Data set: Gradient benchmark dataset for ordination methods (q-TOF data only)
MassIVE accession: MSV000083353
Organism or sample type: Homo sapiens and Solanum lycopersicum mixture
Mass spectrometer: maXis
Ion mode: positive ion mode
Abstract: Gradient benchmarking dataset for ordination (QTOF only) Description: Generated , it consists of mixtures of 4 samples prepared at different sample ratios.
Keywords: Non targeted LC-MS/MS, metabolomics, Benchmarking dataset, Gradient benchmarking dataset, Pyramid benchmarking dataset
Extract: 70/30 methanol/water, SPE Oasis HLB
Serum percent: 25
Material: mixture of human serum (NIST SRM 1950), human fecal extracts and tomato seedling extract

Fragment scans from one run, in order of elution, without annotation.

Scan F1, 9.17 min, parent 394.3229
86.0944:100 87.0983:10 91.0527:5 93.0692:11 95.0838:27 105.0692:12 107.0835:13 109.0988:10 119.0839:12 121.0982:14 132.1003:88 133.1014:20 135.1158:12 147.1145:14 149.1309:5 161.1336:6 175.1465:7 189.1648:6 259.2396:4 263.2346:5

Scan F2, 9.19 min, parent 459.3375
107.0811:8 109.1004:5 121.1008:5 135.0798:5 137.0928:7 147.1167:7 149.0947:19 163.1100:14 165.0891:100 166.0921:11 175.1076:9 177.0891:15 177.1251:11 179.1055:7 191.1089:15 199.1091:5 203.1014:9 205.1232:17 217.1201:6 219.1385:6 231.0166:4 231.1322:5 241.0416:4 245.0319:5 319.1884:9 337.2029:14 355.1887:4 441.3335:6

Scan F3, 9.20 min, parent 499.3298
120.0757:4 124.0833:3 131.0028:4 135.1168:3 136.0762:3 140.0685:6 145.0874:5 148.9742:3 166.9854:4 184.0738:5 193.1575:3 195.0159:3 203.1778:3 205.9893:4 206.9485:3 209.0763:4 235.0688:4 307.2596:3 351.1895:4 366.1749:4 384.1772:4 406.1949:3 481.3259:4 482.3326:3 497.2328:4 497.2935:4 497.3381:4 499.3367:100

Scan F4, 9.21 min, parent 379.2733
77.0401:10 109.1012:15 131.0022:31 135.1043:11 149.0103:33 150.0114:13 157.0157:10 167.0226:26 173.9608:10 179.0628:11 191.0176:13 198.0033:14 203.1469:10 223.0521:21 230.9972:11 261.1468:10 267.1259:12 283.1548:12 294.8344:10 321.2007:12 337.1974:10 339.1747:14 339.2206:100 340.2184:59 341.2264:13 352.1611:13 357.2302:24 377.2672:13

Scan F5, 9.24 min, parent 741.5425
107.0833:5 184.0716:8 189.1211:6 210.1278:17 245.0320:9 247.2422:11 259.0457:8 265.2519:15 273.0627:7 339.2188:14 339.2869:10 355.1893:6 359.2261:13 377.2376:8 379.2811:100 380.2822:24 381.2817:9 388.2720:43 388.7731:28 395.2436:13 400.2696:11 403.2840:18 409.2697:7 411.2173:6 413.2177:28 414.2207:6 415.2217:10 419.2472:9

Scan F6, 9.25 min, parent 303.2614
79.0514:16 81.0315:34 81.0675:21 83.0466:13 91.0525:92 93.0680:58 95.0470:21 95.0840:78 105.0687:100 107.0838:54 109.0640:15 109.0994:33 117.0695:36 119.0841:60 121.0639:28 121.1000:34 123.0796:24 129.0706:14 131.0842:83 132.0875:11 133.0995:40 135.0791:18 135.1151:22 137.0949:14 145.1000:63 147.1152:20 159.1161:26 173.1313:14

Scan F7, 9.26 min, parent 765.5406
135.1152:5 189.1243:9 210.1273:30 219.1305:11 265.2509:6 285.2570:5 303.2668:20 339.2857:6 343.2610:5 349.2081:5 359.2251:20 360.2242:5 370.2635:17 377.2333:14 383.1727:5 388.7736:4 395.2140:8 397.2033:5 400.2742:53 400.7748:18 401.2349:11 403.2820:100 404.2854:28 405.2915:5 419.2454:10 437.2202:17 438.2254:8 439.2162:8

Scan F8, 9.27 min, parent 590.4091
121.0981:12 133.1004:15 134.9937:9 163.1490:10 180.1161:12 183.0368:7 189.1194:25 198.1255:17 201.0064:10 210.1274:39 219.0130:11 303.2591:9 334.2415:17 335.1868:8 335.2304:10 336.2284:7 340.2527:9 359.2248:100 360.2298:26 363.2150:13 370.7704:7 377.2368:98 378.2383:19 400.2758:22 400.7749:17 401.2315:27 402.2403:13 419.2469:15

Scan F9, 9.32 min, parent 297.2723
79.0532:12 83.0840:9 91.0464:9 93.0678:62 95.0835:71 97.0630:54 97.0990:30 107.0845:80 109.0996:48 111.0798:21 111.1164:15 121.1000:87 122.1045:11 123.1142:9 125.0949:13 135.1152:100 136.1177:12 139.1114:15 149.1319:50 163.1470:30 177.1620:24 181.1607:10 191.1804:14 205.1995:7 247.2415:32 248.2427:10 265.2499:14 266.2546:7

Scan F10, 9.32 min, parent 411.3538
95.0829:47 105.0665:22 107.0836:45 109.0993:83 119.0835:45 121.0993:62 123.1154:27 133.0998:57 135.1149:58 147.1158:69 149.1307:45 159.1163:30 161.1312:72 163.1467:47 173.1326:34 175.1467:100 177.1631:59 187.1473:41 189.1630:80 191.1776:71 201.1620:40 203.1784:88 215.1799:38 217.1922:34 229.1944:25 243.2088:35 257.2246:26 393.3508:24

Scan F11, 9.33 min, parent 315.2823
81.0709:8 91.0529:14 93.0676:44 95.0822:36 97.0633:35 97.0982:36 107.0837:54 109.0987:37 111.0779:18 111.1158:9 121.0994:80 125.0961:10 129.0880:7 135.1162:100 136.1160:8 139.1099:20 149.1297:47 150.1368:7 153.1241:11 163.1475:37 177.1597:10 178.1687:7 181.1570:9 191.1756:18 205.1940:10 247.2416:35 248.2428:14 265.2524:29

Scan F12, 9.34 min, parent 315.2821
81.0688:18 91.0502:10 93.0681:39 95.0833:52 97.0642:39 97.1004:32 105.0686:9 107.0845:100 109.0981:39 111.0785:23 111.1161:21 121.0996:95 122.1035:12 123.1137:20 125.0953:21 135.1158:86 136.1210:11 139.1095:11 149.1308:59 163.1470:17 167.1421:10 177.1609:25 191.1780:19 205.1978:8 223.2039:10 247.2434:72 248.2432:10 265.2522:26
